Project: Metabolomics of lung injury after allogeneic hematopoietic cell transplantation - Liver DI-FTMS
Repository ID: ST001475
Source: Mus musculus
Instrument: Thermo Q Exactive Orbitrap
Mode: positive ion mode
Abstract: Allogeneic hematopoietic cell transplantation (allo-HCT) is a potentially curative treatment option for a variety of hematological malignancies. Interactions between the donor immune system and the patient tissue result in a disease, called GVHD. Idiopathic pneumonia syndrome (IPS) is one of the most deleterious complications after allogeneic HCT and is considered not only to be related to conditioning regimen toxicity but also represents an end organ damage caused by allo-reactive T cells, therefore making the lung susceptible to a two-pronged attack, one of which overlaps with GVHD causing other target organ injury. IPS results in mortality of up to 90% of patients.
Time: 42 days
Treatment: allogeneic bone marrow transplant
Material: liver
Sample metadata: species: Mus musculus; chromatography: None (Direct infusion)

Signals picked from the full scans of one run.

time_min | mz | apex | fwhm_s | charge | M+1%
0.87 | 819.630 | 1.6e6 | 48 | - | -
1.05 | 784.584 | 1.1e7 | 32 | - | -
1.22 | 824.647 | 1.3e6 | 43 | - | -
1.22 | 790.538 | 9.8e5 | 140 | - | -
1.22 | 844.634 | 5.5e5 | 38 | - | -
1.58 | 784.579 | 1.2e7 | 220 | - | -
1.58 | 833.588 | 2.8e6 | 65 | - | -
1.58 | 770.560 | 1.4e6 | 27 | - | -
1.58 | 822.640 | 1.2e6 | 65 | - | -
1.58 | 900.879 | 6.4e5 | 43 | - | -
1.58 | 934.818 | 5.5e5 | 65 | 1 | 92
1.67 | 870.755 | 6.3e6 | 38 | - | -
1.67 | 849.773 | 3.1e6 | 48 | - | -
1.67 | 780.553 | 2.1e6 | 59 | 1 | 72
1.67 | 917.866 | 9.4e5 | 54 | - | -
1.67 | 775.561 | 7.0e5 | 113 | - | -
1.76 | 681.484 | 5.3e5 | 75 | - | -
1.85 | 735.573 | 1.8e6 | 75 | - | -
1.85 | 823.644 | 1.2e6 | 65 | - | -
1.85 | 929.820 | 1.0e6 | 263 | - | -
1.85 | 921.881 | 5.9e5 | 59 | - | -
1.94 | 920.770 | 3.3e6 | 75 | - | -
1.94 | 849.772 | 3.1e6 | 32 | - | -
1.94 | 800.648 | 2.0e6 | 65 | - | -
1.94 | 820.634 | 1.4e6 | 32 | - | -
1.94 | 899.875 | 6.7e5 | 102 | - | -
1.94 | 304.248 | 4.9e5 | 75 | - | -
2.03 | 879.741 | 1.1e6 | 43 | - | -
2.03 | 867.843 | 5.2e5 | 75 | - | -
2.12 | 823.643 | 1.1e6 | 22 | - | -
2.21 | 801.651 | 1.8e6 | 38 | - | -
2.30 | 840.621 | 1.3e6 | 86 | - | -
2.30 | 671.644 | 6.2e5 | 75 | - | -
2.39 | 770.560 | 1.3e6 | 102 | - | -
2.39 | 815.698 | 1.1e6 | 54 | - | -
2.39 | 929.822 | 9.2e5 | 280 | - | -
2.39 | 898.875 | 8.6e5 | 70 | 1 | 88
2.39 | 773.571 | 5.8e5 | 75 | - | -
2.48 | 784.581 | 1.2e7 | 306 | - | -
2.48 | 849.773 | 3.3e6 | 91 | - | -
2.48 | 920.770 | 3.3e6 | 43 | - | -
2.48 | 927.809 | 1.7e6 | 323 | - | -
2.48 | 822.641 | 1.4e6 | 183 | - | -
2.48 | 792.553 | 1.3e6 | 43 | - | -
2.48 | 823.644 | 1.3e6 | 32 | - | -
2.48 | 948.801 | 1.1e6 | 140 | - | -
2.48 | 866.839 | 7.3e5 | 446 | - | -
2.48 | 848.648 | 6.6e5 | 194 | - | -
2.48 | 536.165 | 6.2e5 | 54 | - | -
2.48 | 814.662 | 5.9e5 | 32 | - | -
2.48 | 663.454 | 5.8e5 | 43 | - | -
2.48 | 801.684 | 5.4e5 | 65 | - | -
2.75 | 870.755 | 6.5e6 | 134 | - | -
2.75 | 774.573 | 5.1e5 | 70 | - | -
2.84 | 895.758 | 2.5e6 | 156 | - | -
2.84 | 820.634 | 1.5e6 | 54 | - | -
2.84 | 879.739 | 8.8e5 | 65 | - | -
2.84 | 920.877 | 7.2e5 | 215 | - | -
2.84 | 900.880 | 7.1e5 | 167 | - | -
2.93 | 821.637 | 1.2e6 | 75 | - | -
2.93 | 830.559 | 5.9e5 | 65 | - | -
2.93 | 903.741 | 5.4e5 | 70 | - | -
3.02 | 872.770 | 1.8e7 | 43 | - | -
3.02 | 903.812 | 6.9e6 | 75 | - | -
3.02 | 819.630 | 1.5e6 | 43 | - | -
3.02 | 816.703 | 6.3e5 | 247 | - | -
3.02 | 776.563 | 5.6e5 | 38 | - | -
3.02 | 930.845 | 5.4e5 | 43 | - | -
3.02 | 316.321 | 5.2e5 | 70 | - | -
3.11 | 801.651 | 1.7e6 | 32 | - | -
3.11 | 824.648 | 1.4e6 | 118 | - | -
3.11 | 783.563 | 1.3e6 | 172 | - | -
3.11 | 928.832 | 9.2e5 | 156 | - | -
3.11 | 935.824 | 4.7e5 | 43 | - | -
3.20 | 910.843 | 1.3e6 | 97 | - | -
3.20 | 823.643 | 1.1e6 | 48 | - | -
3.20 | 879.740 | 1.0e6 | 43 | - | -
3.20 | 867.843 | 4.7e5 | 32 | - | -
3.29 | 921.881 | 5.9e5 | 113 | - | -
3.29 | 930.817 | 5.1e5 | 59 | - | -
3.38 | 901.885 | 5.6e5 | 81 | - | -
3.46 | 905.826 | 2.7e6 | 43 | - | -
3.46 | 780.553 | 2.2e6 | 188 | 1 | 64
3.46 | 735.573 | 1.7e6 | 91 | - | -
3.46 | 815.699 | 1.1e6 | 86 | - | -
3.46 | 898.868 | 7.7e5 | 177 | - | -
3.46 | 784.566 | 7.2e5 | 70 | - | -
3.46 | 527.381 | 6.1e5 | 54 | - | -
3.46 | 685.624 | 5.9e5 | 38 | - | -
3.55 | 838.614 | 2.5e6 | 274 | - | -
3.55 | 792.554 | 1.3e6 | 156 | - | -
3.55 | 744.536 | 6.6e5 | 91 | - | -
3.55 | 778.570 | 5.5e5 | 86 | - | -
3.55 | 789.515 | 4.9e5 | 38 | - | -
3.73 | 671.644 | 5.5e5 | 38 | - | -
3.82 | 920.770 | 3.3e6 | 22 | - | -
3.82 | 800.648 | 2.1e6 | 108 | - | -
3.82 | 839.617 | 1.9e6 | 140 | - | -
3.82 | 864.825 | 1.5e6 | 75 | - | -
3.91 | 782.569 | 2.2e7 | 43 | - | -
3.91 | 801.651 | 1.8e6 | 220 | - | -
3.91 | 776.563 | 5.8e5 | 38 | - | -
4.00 | 824.647 | 1.4e6 | 38 | - | -
4.09 | 770.561 | 1.3e6 | 75 | - | -
4.09 | 821.637 | 1.2e6 | 48 | - | -
4.09 | 899.877 | 6.9e5 | 75 | - | -
4.18 | 905.827 | 3.2e6 | 124 | - | -
4.18 | 916.856 | 1.3e6 | 81 | - | -
4.18 | 850.655 | 5.4e5 | 43 | - | -
4.27 | 833.588 | 2.8e6 | 124 | - | -
4.27 | 864.824 | 1.4e6 | 86 | - | -
4.27 | 792.630 | 6.0e5 | 108 | - | -
4.27 | 883.755 | 6.0e5 | 199 | - | -
4.36 | 824.646 | 1.4e6 | 32 | - | -
4.36 | 948.801 | 1.2e6 | 48 | - | -
4.36 | 790.538 | 1.1e6 | 108 | - | -
4.36 | 867.843 | 5.1e5 | 38 | - | -
4.45 | 783.573 | 1.5e7 | 86 | - | -
4.45 | 903.812 | 6.9e6 | 91 | - | -
4.45 | 849.768 | 3.1e6 | 70 | - | -
4.45 | 800.648 | 1.9e6 | 188 | - | -
4.45 | 868.838 | 5.9e5 | 113 | - | -
4.54 | 820.634 | 1.5e6 | 32 | - | -
4.54 | 911.846 | 1.4e6 | 102 | - | -
4.54 | 525.375 | 6.6e5 | 140 | - | -
4.63 | 823.644 | 1.3e6 | 102 | - | -
4.63 | 536.165 | 5.6e5 | 81 | - | -
4.72 | 927.811 | 1.6e6 | 215 | - | -
4.72 | 879.740 | 9.9e5 | 70 | - | -
4.81 | 920.770 | 3.6e6 | 59 | - | -
4.81 | 833.588 | 2.7e6 | 75 | - | -
4.90 | 870.755 | 5.9e6 | 70 | - | -
4.90 | 824.647 | 1.5e6 | 65 | - | -
4.90 | 639.566 | 6.4e5 | 70 | - | -
4.90 | 733.557 | 6.3e5 | 280 | - | -
4.90 | 636.249 | 5.9e5 | 86 | - | -
4.99 | 881.810 | 7.7e6 | 527 | - | -
4.99 | 887.829 | 5.4e6 | 328 | - | -
4.99 | 820.634 | 1.4e6 | 38 | 1 | 79
4.99 | 916.856 | 1.2e6 | 134 | - | -
4.99 | 929.825 | 1.0e6 | 366 | - | -
4.99 | 951.811 | 9.6e5 | 54 | - | -
5.08 | 783.573 | 1.4e7 | 43 | - | -
5.08 | 784.585 | 1.2e7 | 145 | - | -
5.08 | 781.557 | 1.6e6 | 113 | - | -
5.08 | 823.644 | 1.2e6 | 81 | - | -
5.08 | 911.846 | 1.1e6 | 97 | - | -
5.08 | 681.650 | 5.7e5 | 86 | - | -
5.17 | 735.573 | 1.7e6 | 70 | - | -
5.17 | 770.560 | 1.4e6 | 81 | - | -
5.17 | 775.560 | 6.3e5 | 188 | - | -
5.17 | 672.648 | 5.9e5 | 81 | - | -
5.35 | 864.825 | 1.4e6 | 145 | - | -
5.35 | 931.850 | 7.2e5 | 32 | - | -
5.35 | 901.884 | 6.8e5 | 215 | - | -
5.35 | 905.594 | 6.3e5 | 65 | - | -
5.35 | 934.817 | 6.0e5 | 43 | - | -
5.44 | 849.766 | 3.2e6 | 204 | - | -
5.44 | 780.553 | 2.2e6 | 75 | - | -
5.53 | 792.553 | 1.2e6 | 32 | - | -
5.53 | 794.560 | 7.1e5 | 360 | - | -
5.53 | 774.574 | 5.0e5 | 43 | - | -
5.62 | 920.770 | 3.2e6 | 86 | - | -
5.62 | 820.634 | 1.6e6 | 43 | - | -
5.62 | 790.538 | 9.6e5 | 129 | - | -
5.62 | 902.887 | 5.5e5 | 54 | - | -
5.62 | 685.624 | 5.4e5 | 54 | - | -
5.70 | 781.557 | 1.5e6 | 134 | - | -
5.70 | 745.557 | 6.3e5 | 328 | - | -
5.70 | 671.644 | 6.1e5 | 81 | - | -
5.70 | 893.742 | 5.6e5 | 65 | - | -
5.79 | 898.874 | 9.3e5 | 237 | - | -
5.79 | 778.570 | 5.3e5 | 86 | - | -
5.88 | 744.536 | 5.1e5 | 48 | - | -
5.97 | 931.841 | 7.5e5 | 204 | - | -
5.97 | 900.881 | 6.6e5 | 113 | - | -
5.97 | 801.685 | 5.4e5 | 97 | - | -
6.15 | 792.553 | 1.2e6 | 48 | - | -
6.15 | 916.858 | 1.2e6 | 188 | - | -
6.15 | 822.640 | 1.2e6 | 48 | - | -
6.15 | 634.541 | 6.4e5 | 108 | - | -
6.15 | 881.747 | 6.0e5 | 54 | - | -
6.24 | 783.573 | 1.4e7 | 70 | - | -
6.24 | 818.628 | 2.2e6 | 355 | 1 | 73
6.24 | 780.553 | 1.9e6 | 194 | - | -
6.24 | 946.786 | 1.5e6 | 108 | - | -
6.24 | 770.560 | 1.3e6 | 59 | - | -
6.24 | 821.637 | 1.3e6 | 129 | - | -
6.24 | 910.842 | 1.2e6 | 48 | - | -
6.24 | 815.700 | 1.1e6 | 210 | - | -
6.24 | 879.740 | 9.8e5 | 22 | - | -
6.24 | 899.878 | 7.4e5 | 59 | - | -
6.33 | 735.573 | 1.6e6 | 70 | - | -
6.51 | 903.811 | 7.0e6 | 151 | - | -
6.51 | 833.588 | 2.9e6 | 70 | - | -
6.51 | 820.634 | 1.3e6 | 32 | - | -
6.51 | 912.850 | 1.0e6 | 199 | - | -
6.51 | 772.585 | 6.4e5 | 194 | - | -
6.51 | 889.802 | 5.7e5 | 124 | - | -
6.60 | 870.755 | 6.2e6 | 59 | - | -
6.60 | 838.614 | 2.6e6 | 91 | - | -
6.60 | 929.835 | 8.5e5 | 48 | - | -
6.60 | 900.814 | 6.5e5 | 91 | - | -
6.60 | 921.881 | 5.7e5 | 54 | - | -
6.69 | 931.843 | 9.0e5 | 102 | - | -
6.69 | 931.851 | 5.7e5 | 91 | - | -
6.78 | 822.640 | 1.2e6 | 65 | - | -
6.78 | 879.740 | 1.0e6 | 32 | - | -
6.78 | 900.880 | 7.0e5 | 32 | - | -
6.78 | 837.620 | 6.9e5 | 32 | - | -
6.78 | 636.249 | 6.1e5 | 102 | - | -
6.78 | 743.541 | 5.9e5 | 54 | - | -
6.87 | 887.830 | 5.0e6 | 113 | - | -
6.87 | 920.770 | 3.2e6 | 86 | - | -
6.87 | 819.631 | 1.8e6 | 65 | 1 | 75
6.96 | 899.876 | 6.9e5 | 32 | - | -
7.14 | 849.774 | 3.2e6 | 97 | - | -
7.14 | 929.835 | 9.4e5 | 65 | - | -
7.23 | 870.755 | 5.9e6 | 59 | - | -
7.23 | 904.829 | 1.9e6 | 27 | - | -
7.23 | 801.651 | 1.6e6 | 65 | - | -
7.23 | 815.700 | 9.8e5 | 32 | - | -
7.23 | 775.559 | 6.4e5 | 118 | - | -
7.23 | 867.843 | 5.4e5 | 38 | - | -
7.32 | 781.557 | 1.4e6 | 113 | - | -
7.32 | 900.881 | 7.1e5 | 70 | - | -
7.41 | 864.824 | 1.3e6 | 75 | - | -
7.41 | 525.375 | 6.2e5 | 306 | - | -
7.86 | 916.859 | 1.2e6 | 231 | - | -
7.86 | 903.741 | 5.7e5 | 27 | - | -
7.94 | 864.824 | 1.4e6 | 38 | - | -
7.94 | 790.538 | 8.2e5 | 38 | - | -
8.03 | 899.877 | 6.8e5 | 59 | - | -
8.03 | 881.747 | 6.4e5 | 48 | - | -
8.12 | 784.584 | 1.2e7 | 75 | - | -
8.12 | 880.814 | 5.2e6 | 134 | - | -
8.12 | 838.614 | 2.7e6 | 65 | - | -
8.12 | 824.647 | 1.5e6 | 75 | - | -
8.12 | 820.634 | 1.4e6 | 59 | - | -
8.12 | 792.553 | 1.3e6 | 59 | - | -
8.12 | 783.562 | 1.3e6 | 306 | - | -
8.12 | 948.801 | 1.2e6 | 70 | - | -
8.12 | 929.829 | 1.0e6 | 382 | - | -
8.21 | 921.881 | 5.4e5 | 65 | - | -
8.30 | 801.650 | 1.6e6 | 43 | - | -
8.39 | 819.631 | 1.7e6 | 86 | - | -
8.48 | 903.811 | 7.4e6 | 140 | - | -
8.48 | 870.755 | 6.5e6 | 54 | - | -
8.48 | 920.770 | 3.3e6 | 86 | - | -
8.48 | 895.758 | 2.9e6 | 161 | - | -
8.48 | 910.844 | 1.4e6 | 145 | - | -
8.48 | 815.698 | 1.1e6 | 118 | - | -
8.48 | 755.620 | 7.1e5 | 231 | - | -
8.48 | 950.817 | 7.0e5 | 113 | - | -
8.48 | 792.630 | 6.7e5 | 242 | - | -
8.48 | 668.625 | 6.4e5 | 113 | - | -
8.48 | 898.798 | 5.9e5 | 59 | - | -
8.48 | 801.684 | 5.9e5 | 43 | - | -
8.48 | 733.557 | 5.5e5 | 97 | - | -
8.57 | 822.641 | 1.2e6 | 134 | - | -
8.66 | 868.838 | 6.0e5 | 118 | - | -
8.66 | 848.648 | 5.4e5 | 54 | - | -
8.75 | 864.824 | 1.5e6 | 108 | - | -
8.84 | 781.557 | 1.5e6 | 97 | - | -
8.84 | 928.832 | 1.2e6 | 97 | - | -
8.84 | 879.741 | 1.1e6 | 81 | - | -
8.84 | 790.538 | 9.1e5 | 59 | - | -
8.84 | 883.755 | 5.9e5 | 43 | - | -
8.93 | 800.648 | 2.1e6 | 167 | 1 | 79
8.93 | 901.885 | 7.3e5 | 102 | - | -
8.93 | 899.877 | 6.9e5 | 32 | - | -
8.93 | 881.748 | 6.8e5 | 118 | - | -
8.93 | 900.880 | 6.7e5 | 65 | - | -
8.93 | 837.620 | 5.8e5 | 102 | - | -
9.02 | 838.614 | 2.3e6 | 32 | - | -
9.02 | 920.877 | 7.3e5 | 194 | - | -
9.11 | 783.573 | 1.4e7 | 161 | - | -
9.11 | 819.630 | 1.6e6 | 22 | - | -
9.11 | 772.585 | 6.7e5 | 48 | - | -
9.11 | 867.843 | 6.0e5 | 54 | - | -
9.11 | 936.829 | 5.9e5 | 48 | - | -
9.38 | 895.757 | 2.2e6 | 22 | - | -
9.38 | 818.628 | 2.0e6 | 65 | 1 | 80
9.38 | 801.650 | 1.7e6 | 22 | - | -
9.38 | 611.544 | 5.4e5 | 27 | - | -
9.47 | 899.877 | 6.8e5 | 48 | - | -
9.56 | 905.827 | 3.1e6 | 247 | - | -
9.56 | 928.831 | 1.1e6 | 27 | - | -
9.56 | 782.560 | 9.8e5 | 242 | - | -
9.56 | 935.823 | 5.5e5 | 54 | - | -
9.56 | 905.594 | 5.0e5 | 54 | - | -
9.65 | 843.631 | 5.7e5 | 38 | - | -
9.83 | 780.554 | 1.7e6 | 38 | - | -
9.83 | 785.568 | 5.6e5 | 38 | - | -
9.83 | 775.560 | 5.5e5 | 48 | - | -
